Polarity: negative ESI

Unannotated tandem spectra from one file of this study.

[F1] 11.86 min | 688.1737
m/z 78.9579;100  96.9686;28  150.9793;4  346.0562;7

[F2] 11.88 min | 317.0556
m/z 71.0126;9  78.9579;28  78.9847;9  80.9641;82  94.9797;28  101.0233;8  125.0234;11  146.0450;9  147.0488;6  148.9906;12  152.9853;18  152.9948;15  164.9856;29  170.0119;6  187.0265;10  188.0226;19  206.9966;6  225.0073;58  280.0496;7  281.0450;7  299.0556;7  317.0548;100

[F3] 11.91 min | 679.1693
m/z 78.9579;21  128.0342;9  146.0450;100  224.2019;18  261.8766;5  272.7678;4  310.0274;6  319.0417;15  337.0511;61  381.0889;4  397.0584;4  503.2155;5  528.2247;4  564.2510;4

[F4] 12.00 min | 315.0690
m/z 78.9579;100  96.9685;7  102.0549;4  128.0344;6  146.0450;21  152.9950;97  168.0148;4  168.0270;4  186.0253;13  253.0682;3  279.0475;6  297.0582;4

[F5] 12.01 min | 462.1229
m/z 55.9455;17  88.0858;15  112.9357;18  139.8499;17  184.1431;17  188.9532;15  222.1187;100  233.1064;19  306.1615;17  312.8746;17  328.9058;19  343.7946;21  362.0433;17  404.2263;17  428.1719;17

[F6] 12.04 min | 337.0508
m/z 61.9873;4  78.9578;13  102.0549;36  115.9196;3  128.0343;38  146.0450;100  168.0146;9  186.0252;16  219.2233;24  301.0294;6  319.0402;21  337.0507;13

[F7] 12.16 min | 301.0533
m/z 61.9872;7  88.0394;14  115.0026;6  132.0293;100  146.0450;14  168.0146;18  172.0096;14  186.0254;97  187.0261;9  217.8137;18  223.0212;6

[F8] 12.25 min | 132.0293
m/z 50.0024;5  64.0181;6  65.0133;25  67.0290;57  77.0134;6  81.0447;17  82.0399;4  88.0393;8  89.0134;16  91.0291;100  92.0325;3  105.0448;26  106.0400;8  115.9197;7

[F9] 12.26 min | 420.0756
m/z 52.9297;8  52.9323;8  61.9872;10  106.8447;9  124.1027;9  161.1176;9  168.8188;11  172.0096;100  197.9290;10  265.1875;9  337.2324;9  365.8840;10  390.0590;10

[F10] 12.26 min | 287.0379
m/z 88.0393;12  115.0026;5  129.9987;7  132.0293;82  172.0095;100  173.0105;7

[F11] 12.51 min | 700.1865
m/z 78.9579;100  87.0076;6  91.0289;3  96.9686;48  322.0443;3

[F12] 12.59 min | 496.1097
m/z 61.9872;5  78.9579;64  96.9685;100  175.0619;3  224.2289;10  266.0552;4

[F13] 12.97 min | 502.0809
m/z 61.9871;10  62.0014;5  70.9032;5  76.1079;6  78.9579;100  89.9131;5  96.9685;41  140.1152;5  161.7984;5  193.8426;6  195.8671;6  220.0838;9  242.0024;6  296.0028;8  314.0140;7  322.0173;13  322.0358;16  340.0316;20

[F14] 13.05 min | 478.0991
m/z 61.9872;10  78.9579;72  96.9685;100  218.0681;7  219.7898;3

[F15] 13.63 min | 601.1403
m/z 73.0283;4  78.9579;28  89.0234;4  96.9685;100  101.0233;6  161.0449;3

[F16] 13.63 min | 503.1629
m/z 58.9060;12  59.0126;25  71.0128;31  73.0284;66  74.0165;14  75.9549;13  76.0314;14  80.0049;14  82.0196;13  89.0233;33  96.9685;100  97.0283;35  101.0233;71  198.1663;15  201.1151;15  220.8028;74  221.0658;23  225.9118;17  267.2581;14

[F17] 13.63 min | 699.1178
m/z 73.0282;3  78.9578;22  96.9685;100  176.9349;6

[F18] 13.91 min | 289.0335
m/z 78.9579;21  96.9685;100  138.9793;4

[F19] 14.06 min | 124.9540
m/z 58.0287;6  65.0134;6  65.9974;21  66.0086;5  67.0290;14  68.0130;4  81.0447;5  82.0287;20  82.0399;34  83.0239;6  96.9590;100  97.0396;4  124.9540;5

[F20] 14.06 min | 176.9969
m/z 96.9590;100  97.0396;40  176.9969;8

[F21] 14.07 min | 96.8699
m/z 79.9562;100

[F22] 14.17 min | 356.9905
m/z 96.9590;100

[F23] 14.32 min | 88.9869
m/z 59.0127;19  60.9919;100  62.0024;49  77.9973;5  88.9869;51

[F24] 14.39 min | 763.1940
m/z 59.0126;4  71.0126;4  73.0283;10  78.9579;31  89.0234;7  96.9685;100  97.0284;7  101.0233;15  161.0449;9  179.0551;5

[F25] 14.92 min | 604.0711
m/z 61.9872;9  78.9579;100  96.9685;15  150.0413;28  158.9247;41  272.9577;7  344.0407;5
